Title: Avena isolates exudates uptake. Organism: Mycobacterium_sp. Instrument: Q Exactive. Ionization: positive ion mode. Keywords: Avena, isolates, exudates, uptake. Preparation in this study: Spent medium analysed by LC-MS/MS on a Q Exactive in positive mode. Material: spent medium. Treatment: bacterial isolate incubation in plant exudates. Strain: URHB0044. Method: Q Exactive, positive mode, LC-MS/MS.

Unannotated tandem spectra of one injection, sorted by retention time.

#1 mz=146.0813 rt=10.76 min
146.0819 = 100
130.0503 = 6
128.0715 = 30
123.9648 = 2
119.0499 = 3
118.0504 = 2
100.0766 = 39
100.0402 = 5
88.0402 = 3
86.0611 = 2
84.0454 = 7
82.0662 = 54
72.0818 = 6
70.0298 = 3
60.0456 = 2
55.0554 = 6

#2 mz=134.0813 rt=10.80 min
134.0818 = 40
116.0714 = 5
89.0607 = 4
88.0767 = 94
74.0611 = 100
74.0246 = 5
70.0663 = 5
58.0664 = 20
56.0506 = 3

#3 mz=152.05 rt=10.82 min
152.0479 = 100
134.0608 = 3
59.0742 = 26
58.0662 = 16

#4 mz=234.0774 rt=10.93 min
234.0780 = 100
144.9937 = 85
112.0741 = 22
88.0222 = 3

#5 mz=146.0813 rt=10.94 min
146.0819 = 100
128.0713 = 34
123.9651 = 2
100.0766 = 42
82.0662 = 63
72.0818 = 5
55.0554 = 8

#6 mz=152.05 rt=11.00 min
152.0479 = 100
134.0613 = 3
107.0973 = 1
106.1171 = 2
89.0906 = 3
89.0603 = 2
59.9537 = 1
59.0741 = 21
58.0663 = 17

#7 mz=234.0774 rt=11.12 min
234.0780 = 100
144.9936 = 97
112.0742 = 25

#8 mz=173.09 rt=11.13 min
173.0932 = 34
116.0717 = 3
104.0538 = 3
70.0662 = 100

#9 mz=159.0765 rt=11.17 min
159.0773 = 74
116.0716 = 4
115.0874 = 10
114.0558 = 31
113.0718 = 100
86.0611 = 4
70.0662 = 99

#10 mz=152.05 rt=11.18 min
152.0479 = 100
89.0604 = 2
77.1045 = 1
59.0742 = 20
58.0664 = 16
51.0791 = 1

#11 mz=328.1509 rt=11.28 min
328.1517 = 100
286.1399 = 2
228.1071 = 3
227.1036 = 63
185.0932 = 4
176.9903 = 5
174.9935 = 11
114.0558 = 11
98.9850 = 29

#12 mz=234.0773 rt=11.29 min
234.0781 = 100
144.9937 = 83
112.0742 = 23

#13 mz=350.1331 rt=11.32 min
350.1339 = 100
322.1382 = 17
279.1160 = 2
278.1124 = 46
266.1131 = 1
249.0861 = 10
234.1228 = 18
165.0647 = 3

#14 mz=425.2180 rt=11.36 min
425.2209 = 100
407.2083 = 44
389.1971 = 44
379.2133 = 9
371.1866 = 30
361.2004 = 20
348.7626 = 7
343.1922 = 53
327.0380 = 6
325.1806 = 29
173.1332 = 12

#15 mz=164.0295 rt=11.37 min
164.0302 = 82
160.0461 = 12
142.0356 = 77
137.0303 = 4
124.0256 = 4
123.0448 = 5
120.0039 = 100
119.0197 = 23
105.0343 = 21
101.0096 = 5
85.0295 = 5
62.9829 = 47

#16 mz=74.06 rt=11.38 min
74.0611 = 92
57.0347 = 36
56.0506 = 100

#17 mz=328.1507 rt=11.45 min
328.1516 = 100
286.1405 = 3
282.1467 = 3
238.1205 = 2
228.1068 = 3
227.1035 = 61
210.1248 = 3
196.0726 = 13
185.0929 = 4
183.1132 = 3
174.9933 = 3
114.0557 = 8
98.9850 = 9

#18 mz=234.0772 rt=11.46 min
234.0782 = 100
144.9937 = 89
112.0741 = 23

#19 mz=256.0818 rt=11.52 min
238.0721 = 17
226.0718 = 17
192.0671 = 7
142.0505 = 21
130.0506 = 18
127.0396 = 12
114.0556 = 8
97.0294 = 100
84.0454 = 3

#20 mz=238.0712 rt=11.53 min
238.0721 = 100
210.0774 = 8
192.0663 = 64
174.0573 = 2
164.0715 = 22
154.0506 = 22
142.0509 = 4
133.0867 = 2
130.0510 = 4
126.0553 = 2
124.0735 = 2
113.9425 = 2
109.0292 = 34
97.0293 = 9
91.0556 = 3
85.9496 = 2
81.0346 = 3

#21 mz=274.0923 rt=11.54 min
274.0938 = 26
256.0826 = 54
239.0752 = 6
238.0720 = 86
234.0778 = 5
226.0719 = 35
192.0666 = 13
142.0505 = 17
130.0506 = 100
127.0398 = 10
114.0558 = 5
109.0292 = 6
97.0293 = 55
84.0454 = 8

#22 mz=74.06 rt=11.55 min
74.0611 = 84
57.0346 = 34
56.0506 = 100

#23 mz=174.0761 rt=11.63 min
174.0769 = 100
156.0662 = 8
150.0082 = 2
134.9977 = 2
129.0746 = 1
128.0714 = 44
127.0873 = 10
116.9866 = 3
116.0714 = 18
112.0763 = 5
98.9851 = 9
98.9761 = 2
85.0294 = 3
84.0454 = 2
70.0662 = 7

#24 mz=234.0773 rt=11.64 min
234.0779 = 100
144.9936 = 95
112.0741 = 21

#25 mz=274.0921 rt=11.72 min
274.0930 = 26
256.0827 = 48
238.0719 = 87
234.0784 = 8
226.0723 = 33
192.0661 = 12
142.0507 = 18
130.0506 = 100
109.0294 = 4
97.0295 = 42
84.0454 = 6

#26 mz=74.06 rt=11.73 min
74.0611 = 74
57.0347 = 26
56.0507 = 100

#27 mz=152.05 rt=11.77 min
152.0480 = 100
112.8614 = 1
81.0715 = 1
59.0741 = 22
58.0663 = 12
55.0303 = 1

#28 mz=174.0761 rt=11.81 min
174.0769 = 100
156.0660 = 7
129.0747 = 2
128.0714 = 44
127.0875 = 10
116.0714 = 8
98.9850 = 8
85.0294 = 2
84.0453 = 3
70.0662 = 3

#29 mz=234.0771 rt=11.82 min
234.0781 = 100
217.0567 = 5
144.9937 = 97
112.0742 = 25

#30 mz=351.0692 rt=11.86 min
351.0690 = 100
310.1745 = 3
278.2766 = 3
266.1510 = 28
248.1403 = 34
201.9030 = 3
143.0507 = 3
129.1029 = 5
109.1150 = 3

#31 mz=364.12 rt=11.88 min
364.1230 = 100
347.0968 = 4
306.0885 = 1
305.0856 = 28
203.0536 = 29
185.0428 = 18

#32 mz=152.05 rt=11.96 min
152.0480 = 100
134.0609 = 1
122.8437 = 1
89.0606 = 2
59.0741 = 16
58.0664 = 15

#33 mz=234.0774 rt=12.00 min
234.0780 = 100
144.9937 = 91
112.0742 = 23

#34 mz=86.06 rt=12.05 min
86.0611 = 34
69.0346 = 100
68.0506 = 6
53.0034 = 5

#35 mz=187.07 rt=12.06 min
187.0723 = 100
151.0510 = 2
130.9392 = 2
104.9930 = 6
88.0226 = 73
83.0865 = 9

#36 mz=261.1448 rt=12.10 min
261.1470 = 30
244.1187 = 8
215.1405 = 4
149.0240 = 15
148.0611 = 31
86.0975 = 100

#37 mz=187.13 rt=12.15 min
187.1271 = 100
151.0510 = 5
142.0690 = 4
130.9391 = 6
104.9932 = 3
88.0225 = 92
83.0866 = 11

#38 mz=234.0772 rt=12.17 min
234.0780 = 100
144.9937 = 87
112.0741 = 25

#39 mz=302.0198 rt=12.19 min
302.0210 = 95
261.0181 = 5
243.0076 = 18
229.9993 = 13
186.0459 = 8
174.0092 = 17
157.0064 = 5
148.9776 = 4
132.9463 = 13
130.9672 = 9
117.9596 = 4
116.9517 = 10
114.9359 = 16
112.1004 = 100
102.0556 = 4
99.9490 = 11
99.0929 = 3
97.0770 = 3
90.9487 = 11
72.9382 = 14
71.9305 = 10
70.0662 = 19

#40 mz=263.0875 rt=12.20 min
263.0886 = 10
235.0937 = 6
217.0827 = 5
185.0932 = 4
144.0662 = 28
131.0547 = 3
130.0506 = 100
104.9932 = 5
102.0558 = 4
